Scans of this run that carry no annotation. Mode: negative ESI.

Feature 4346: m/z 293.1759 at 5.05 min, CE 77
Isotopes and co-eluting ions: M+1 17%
# M/Z  Abund
71.014  8
74.021  3
96.960  3
149.913  4
192.117  8
193.160  4
220.147  44
221.155  100
236.106  49
286.230  3

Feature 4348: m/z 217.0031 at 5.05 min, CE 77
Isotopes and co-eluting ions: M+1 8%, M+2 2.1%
# M/Z  Abund
59.014  100
83.204  3
105.429  4
174.993  26
217.004  8

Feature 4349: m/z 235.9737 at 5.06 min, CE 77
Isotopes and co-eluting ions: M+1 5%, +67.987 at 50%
# M/Z  Abund
59.014  100
63.036  12
192.115  16

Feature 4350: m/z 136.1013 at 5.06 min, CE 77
# M/Z  Abund
50.413  6
59.180  5
65.387  5
97.846  6
136.101  100

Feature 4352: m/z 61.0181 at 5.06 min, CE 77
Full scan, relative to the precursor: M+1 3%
# M/Z  Abund
61.018  100

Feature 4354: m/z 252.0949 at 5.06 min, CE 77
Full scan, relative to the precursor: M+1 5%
# M/Z  Abund
72.009  7
109.076  5
153.066  42
170.092  100

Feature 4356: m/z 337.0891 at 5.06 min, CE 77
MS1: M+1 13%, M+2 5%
# M/Z  Abund
57.997  36
61.989  100
70.240  37
84.046  35
95.454  42
99.551  37
123.401  39

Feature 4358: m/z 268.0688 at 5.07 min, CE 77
# M/Z  Abund
72.009  34
153.065  51
154.821  33
170.093  100

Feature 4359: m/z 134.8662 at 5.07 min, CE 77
# M/Z  Abund
45.959  2
46.886  2
47.763  2
69.580  2
84.408  2
134.866  100

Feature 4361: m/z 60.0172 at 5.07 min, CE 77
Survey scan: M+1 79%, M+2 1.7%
# M/Z  Abund
60.017  100

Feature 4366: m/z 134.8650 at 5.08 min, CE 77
# M/Z  Abund
46.495  2
48.243  3
52.748  3
134.866  100

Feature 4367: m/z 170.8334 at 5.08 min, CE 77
# M/Z  Abund
66.033  14
72.009  24
73.013  25
112.123  16
154.069  100
170.834  76

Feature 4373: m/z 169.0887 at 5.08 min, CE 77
# M/Z  Abund
72.009  51
136.852  17
152.063  100
169.089  66

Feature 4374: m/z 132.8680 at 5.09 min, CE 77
# M/Z  Abund
44.974  3
49.065  2
59.986  3
73.107  3
132.868  100

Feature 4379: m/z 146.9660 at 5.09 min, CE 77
# M/Z  Abund
45.994  4
61.988  100

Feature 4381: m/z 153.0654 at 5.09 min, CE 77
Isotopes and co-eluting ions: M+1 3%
# M/Z  Abund
43.707  33
45.187  31
51.178  37
53.108  30
53.924  37
109.076  86
153.066  100

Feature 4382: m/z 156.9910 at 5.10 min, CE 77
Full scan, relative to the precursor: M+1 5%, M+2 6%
# M/Z  Abund
51.077  10
59.014  100
112.922  16

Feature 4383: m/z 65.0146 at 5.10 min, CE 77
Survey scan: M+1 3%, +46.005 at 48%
# M/Z  Abund
65.015  100
65.393  5

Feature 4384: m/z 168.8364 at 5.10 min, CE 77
# M/Z  Abund
72.009  45
108.073  21
122.112  18
152.062  100
168.837  68

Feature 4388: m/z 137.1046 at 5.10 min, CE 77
# M/Z  Abund
46.002  1
88.080  1
90.096  1
137.105  100

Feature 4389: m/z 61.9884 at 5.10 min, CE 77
# M/Z  Abund
45.994  8
61.988  100

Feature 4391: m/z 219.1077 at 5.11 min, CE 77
# M/Z  Abund
59.014  4
70.428  3
105.815  3
137.105  100
185.411  3
202.962  4

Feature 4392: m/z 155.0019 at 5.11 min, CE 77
# M/Z  Abund
43.137  88
45.208  89
46.404  91
58.667  90
61.058  81
69.567  94
71.032  100
147.038  99

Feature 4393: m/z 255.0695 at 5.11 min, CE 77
# M/Z  Abund
61.988  100
84.946  7
111.016  6
157.997  8

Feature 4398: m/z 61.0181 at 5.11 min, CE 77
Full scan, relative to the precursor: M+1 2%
# M/Z  Abund
61.018  100

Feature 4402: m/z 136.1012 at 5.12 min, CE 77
# M/Z  Abund
71.484  3
75.703  4
131.284  3
136.101  100

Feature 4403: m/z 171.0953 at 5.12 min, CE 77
# M/Z  Abund
73.013  24
154.069  100
171.096  46

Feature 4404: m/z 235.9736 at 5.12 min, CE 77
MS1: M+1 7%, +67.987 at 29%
# M/Z  Abund
59.014  100
59.238  9
64.516  10
94.236  8
99.271  9
106.703  9
192.919  9

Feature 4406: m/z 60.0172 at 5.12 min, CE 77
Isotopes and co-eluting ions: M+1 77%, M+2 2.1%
# M/Z  Abund
60.017  100

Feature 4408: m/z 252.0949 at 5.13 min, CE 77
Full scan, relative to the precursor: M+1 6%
# M/Z  Abund
53.177  12
54.905  12
66.425  14
78.776  13
153.066  65
170.092  100

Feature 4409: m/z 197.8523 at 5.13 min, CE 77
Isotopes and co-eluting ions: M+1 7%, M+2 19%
# M/Z  Abund
47.741  8
53.367  9
57.285  8
61.988  100
67.726  8
118.055  7
128.423  8
157.292  9
179.592  9

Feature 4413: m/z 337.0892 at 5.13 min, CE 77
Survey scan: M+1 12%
# M/Z  Abund
55.909  52
61.988  100
79.024  57
82.001  63

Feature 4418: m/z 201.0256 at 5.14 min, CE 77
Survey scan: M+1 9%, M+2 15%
# M/Z  Abund
59.014  100
157.037  5
201.026  6

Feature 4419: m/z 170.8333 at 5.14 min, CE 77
# M/Z  Abund
73.013  23
129.983  21
154.069  93
170.834  100

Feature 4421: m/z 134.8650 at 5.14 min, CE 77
# M/Z  Abund
113.958  2
134.866  100

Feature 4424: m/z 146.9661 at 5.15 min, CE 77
# M/Z  Abund
45.994  4
61.988  100

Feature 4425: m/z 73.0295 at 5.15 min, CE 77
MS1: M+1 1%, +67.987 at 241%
# M/Z  Abund
58.022  3
73.030  100

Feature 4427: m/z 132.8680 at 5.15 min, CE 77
# M/Z  Abund
48.895  3
73.802  3
93.904  3
132.868  100

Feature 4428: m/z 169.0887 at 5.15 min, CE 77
# M/Z  Abund
72.009  58
136.157  24
152.062  100
169.089  85

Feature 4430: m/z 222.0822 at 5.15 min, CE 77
# M/Z  Abund
61.988  100
73.026  6
95.012  6
117.908  5
123.903  29
123.961  6
161.183  6

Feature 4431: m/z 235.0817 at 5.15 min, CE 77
# M/Z  Abund
58.209  8
59.014  68
92.304  10
94.563  12
137.105  100

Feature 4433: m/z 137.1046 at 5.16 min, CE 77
# M/Z  Abund
90.096  1
137.105  100

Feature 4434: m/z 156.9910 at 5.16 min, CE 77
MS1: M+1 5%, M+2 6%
# M/Z  Abund
46.156  12
49.692  9
59.014  100
72.788  12
90.318  10
112.923  12
124.646  9

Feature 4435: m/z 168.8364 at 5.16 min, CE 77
# M/Z  Abund
72.009  19
152.062  50
168.836  100

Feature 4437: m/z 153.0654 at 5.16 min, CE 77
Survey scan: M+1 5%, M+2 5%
# M/Z  Abund
41.999  100
87.785  68
95.539  78
105.658  64

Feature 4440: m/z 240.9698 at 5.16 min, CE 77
# M/Z  Abund
59.014  100
80.452  15

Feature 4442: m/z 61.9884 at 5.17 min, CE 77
# M/Z  Abund
45.994  6
61.988  100

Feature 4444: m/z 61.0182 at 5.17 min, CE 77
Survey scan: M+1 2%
# M/Z  Abund
61.018  100

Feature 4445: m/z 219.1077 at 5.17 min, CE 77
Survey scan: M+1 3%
# M/Z  Abund
59.014  5
137.105  100

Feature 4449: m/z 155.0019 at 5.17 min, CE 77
# M/Z  Abund
76.970  87
86.039  93
88.067  100
90.925  97

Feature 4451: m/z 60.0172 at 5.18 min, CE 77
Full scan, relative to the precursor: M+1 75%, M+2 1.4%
# M/Z  Abund
60.017  100

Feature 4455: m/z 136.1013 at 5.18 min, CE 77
# M/Z  Abund
62.113  2
91.364  2
104.011  2
136.101  100

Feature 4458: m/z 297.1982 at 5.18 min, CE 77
# M/Z  Abund
92.926  4
137.105  100
211.797  4

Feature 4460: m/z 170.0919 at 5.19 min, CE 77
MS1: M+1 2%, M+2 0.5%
# M/Z  Abund
72.009  40
97.076  6
109.076  6
153.066  100
170.092  68

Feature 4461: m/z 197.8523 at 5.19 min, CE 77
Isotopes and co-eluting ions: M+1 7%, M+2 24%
# M/Z  Abund
50.519  6
60.767  6
61.988  100
69.804  6
71.490  5
78.584  6

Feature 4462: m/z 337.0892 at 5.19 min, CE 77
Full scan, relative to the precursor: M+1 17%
# M/Z  Abund
61.988  89
94.050  88
309.986  100
329.684  86

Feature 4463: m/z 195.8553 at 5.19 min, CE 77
# M/Z  Abund
61.988  100
97.629  10

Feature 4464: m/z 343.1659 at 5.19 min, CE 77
# M/Z  Abund
53.626  98
71.635  99
71.820  95
296.717  100

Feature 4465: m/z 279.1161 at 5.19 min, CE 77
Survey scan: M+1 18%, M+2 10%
# M/Z  Abund
59.014  11
93.086  9
137.105  100
169.134  8
221.072  8
224.880  8
279.116  16

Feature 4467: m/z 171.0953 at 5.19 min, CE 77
# M/Z  Abund
72.009  73
154.068  100
171.098  71

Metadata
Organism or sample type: Escherichia coli
MS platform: Thermo Orbitrap Exploris 240
Run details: time: 4 h; dose: 4x MIC; material: bacterial cell pellet; strain: clinical isolate
Title: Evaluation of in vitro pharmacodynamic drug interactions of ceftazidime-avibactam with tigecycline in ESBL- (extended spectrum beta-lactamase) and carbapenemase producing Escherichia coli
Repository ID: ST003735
